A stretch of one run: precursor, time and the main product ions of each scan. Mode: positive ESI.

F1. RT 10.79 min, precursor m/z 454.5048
Main peaks (above 10% of base peak) at m/z 174.9515	226.2489	252.8710	254.2845	285.3412	315.1584	320.8618	413.2723	436.4906	452.0172.

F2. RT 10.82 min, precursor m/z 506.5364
Main peaks (above 10% of base peak) at m/z 256.2629	256.2970	371.1564	414.7687	437.2418	439.1417	441.3279	492.5553	503.3120	504.5279.

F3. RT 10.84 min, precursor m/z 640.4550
Main peaks (above 10% of base peak) at m/z 640.4458.
Other peaks (below 10%) at m/z 164.9227	227.1631	252.9128	265.9612	371.1583	637.3127	637.5272	637.9542	638.4579.

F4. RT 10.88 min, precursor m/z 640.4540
Main peaks (above 10% of base peak) at m/z 226.9506	243.1776	270.2795	362.9406	447.8971	532.3707	637.9673	638.4662	638.5402	638.6884.

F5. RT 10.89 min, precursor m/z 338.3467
Main peaks (above 10% of base peak) at m/z 338.3417.
Other peaks (below 10%) at m/z 121.0986	135.0000	279.1559	296.3308	320.3145	321.3076.

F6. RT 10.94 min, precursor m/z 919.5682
Main peaks (above 10% of base peak) at m/z 158.9652	226.9512	362.9349	494.5653	518.2361	519.2415	563.2633	578.2950	579.2864	852.7791.

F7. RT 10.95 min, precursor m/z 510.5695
Main peaks (above 10% of base peak) at m/z 254.2855	492.5479	508.5799.
Other peaks (below 10%) at m/z 282.3151	286.3069	326.3408	493.5454	507.5288	508.3309.

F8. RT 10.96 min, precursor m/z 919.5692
Main peaks (above 10% of base peak) at m/z 158.9626	226.9528	494.5654	506.2716	523.5949	535.2687	563.2663	593.2427	608.3083	919.5575.

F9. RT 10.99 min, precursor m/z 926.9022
Main peaks (above 10% of base peak) at m/z 158.9653	226.9497	437.1420	494.5642	495.5706	496.5601	510.5624	522.6100	922.0017.
Other peaks (below 10%) at m/z 555.2498.

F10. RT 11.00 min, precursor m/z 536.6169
Main peaks (above 10% of base peak) at m/z 158.9650	257.2611	438.5082	492.5447	536.6133.
Other peaks (below 10%) at m/z 336.9281	471.7980	482.5283	534.5588	534.5959.

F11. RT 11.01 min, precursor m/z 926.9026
Main peaks (above 10% of base peak) at m/z 226.9493	362.9290	494.5653	495.5689	510.5629	923.0111.
Other peaks (below 10%) at m/z 430.9147	496.5694	583.8804	921.9969.

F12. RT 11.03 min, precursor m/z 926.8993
Main peaks (above 10% of base peak) at m/z 226.9530	494.5670	495.5735	496.5716	508.5735	511.5577	921.9897	923.0191	924.0289.
Other peaks (below 10%) at m/z 575.4218.

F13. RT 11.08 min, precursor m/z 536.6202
Main peaks (above 10% of base peak) at m/z 235.0992	240.2661	336.9245	492.1454	492.5585	493.5504	520.5980	534.3382	534.5632	536.6147.

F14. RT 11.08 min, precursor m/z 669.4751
Main peaks (above 10% of base peak) at m/z 158.9651	226.9538	265.9585	362.9258	395.2151	401.9259	404.9599	430.9169	540.9001	667.4407.

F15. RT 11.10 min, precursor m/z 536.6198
Main peaks (above 10% of base peak) at m/z 116.1116	153.1684	214.1187	252.8684	268.9496	280.1311	336.9221	520.5831	533.8320	534.6032.

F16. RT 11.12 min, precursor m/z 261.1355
Main peaks (above 10% of base peak) at m/z 261.1317.
Other peaks (below 10%) at m/z 179.9862	180.9898	190.9952	213.0134	258.2795	259.1171	259.2818.

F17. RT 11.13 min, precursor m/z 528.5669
Main peaks (above 10% of base peak) at m/z 226.9518	312.3277	340.3561	526.5547.
Other peaks (below 10%) at m/z 242.2833	282.3113	313.3289	341.3586	525.6124	528.5593.

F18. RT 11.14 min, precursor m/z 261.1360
Main peaks (above 10% of base peak) at m/z 222.8701	226.0965	258.2810	259.0222	259.1212	259.1671	259.2825.

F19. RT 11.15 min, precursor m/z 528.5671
Main peaks (above 10% of base peak) at m/z 226.9518	294.3171	312.3258	340.3576	341.3565	525.6163	526.5566	528.5612.
Other peaks (below 10%) at m/z 239.2367	254.2845.

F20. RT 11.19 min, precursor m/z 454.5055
Main peaks (above 10% of base peak) at m/z 452.5176	454.4990.
Other peaks (below 10%) at m/z 226.2522	230.2543	252.8802	254.2863	255.2809	282.3193	320.8567	452.3037.

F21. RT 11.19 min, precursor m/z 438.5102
Main peaks (above 10% of base peak) at m/z 151.0307	173.0223	178.9839	184.8922	215.2533	371.1631	372.2437	399.0745	406.2108	412.3144.

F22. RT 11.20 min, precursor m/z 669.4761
Main peaks (above 10% of base peak) at m/z 226.9526	669.4668.
Other peaks (below 10%) at m/z 158.9605	362.9250	430.9109	456.8588	498.9050	499.9115	666.7098	667.4698.

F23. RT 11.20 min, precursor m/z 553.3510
Main peaks (above 10% of base peak) at m/z 226.9564	340.3627	492.5511	493.5531	497.2806	498.2859	499.2773	550.6265	551.3550	551.6330.

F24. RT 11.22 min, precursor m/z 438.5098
Main peaks (above 10% of base peak) at m/z 173.0222	185.8893	242.2861	286.3173	301.1823	301.9070	371.1649	387.2830	396.9887	408.1060.

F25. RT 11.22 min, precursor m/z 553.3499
Main peaks (above 10% of base peak) at m/z 492.5533	493.5574	497.2802	498.2823	550.6350	551.3553.
Other peaks (below 10%) at m/z 265.9618	441.2156	494.5645	550.5447.

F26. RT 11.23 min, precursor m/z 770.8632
Main peaks (above 10% of base peak) at m/z 60.0365	158.9655	226.9523	294.9381	362.9267	430.9113	494.5635	498.9014	566.8904	702.8632.

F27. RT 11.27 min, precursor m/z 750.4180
Main peaks (above 10% of base peak) at m/z 226.9516	482.5459	494.5667	709.3787	709.5664	710.3831	711.3813	712.3807	746.8466	748.8634.

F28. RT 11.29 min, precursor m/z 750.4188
Main peaks (above 10% of base peak) at m/z 226.9528	350.4321	388.8626	494.5641	694.3571	709.3834	710.3834	711.3829	712.3876	747.8341.

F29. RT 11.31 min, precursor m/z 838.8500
Main peaks (above 10% of base peak) at m/z 158.9657	226.9504	362.9279	430.9140	566.8873	634.8759	702.8549.
Other peaks (below 10%) at m/z 227.9542	488.8806	835.5549.

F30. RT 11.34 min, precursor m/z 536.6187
Main peaks (above 10% of base peak) at m/z 284.3301	364.3532	453.7789	492.5421	534.4604	534.5623	536.6109.
Other peaks (below 10%) at m/z 282.2766	478.5226	482.0729.

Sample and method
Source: Cyanobacteria
Instrument: maXis
Preparation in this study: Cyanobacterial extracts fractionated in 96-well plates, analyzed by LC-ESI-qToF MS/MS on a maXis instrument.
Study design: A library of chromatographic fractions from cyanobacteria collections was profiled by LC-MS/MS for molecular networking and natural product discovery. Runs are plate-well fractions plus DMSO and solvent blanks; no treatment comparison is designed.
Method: LC-ESI-qToF MS/MS, maXis
Data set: Cyanobacteria
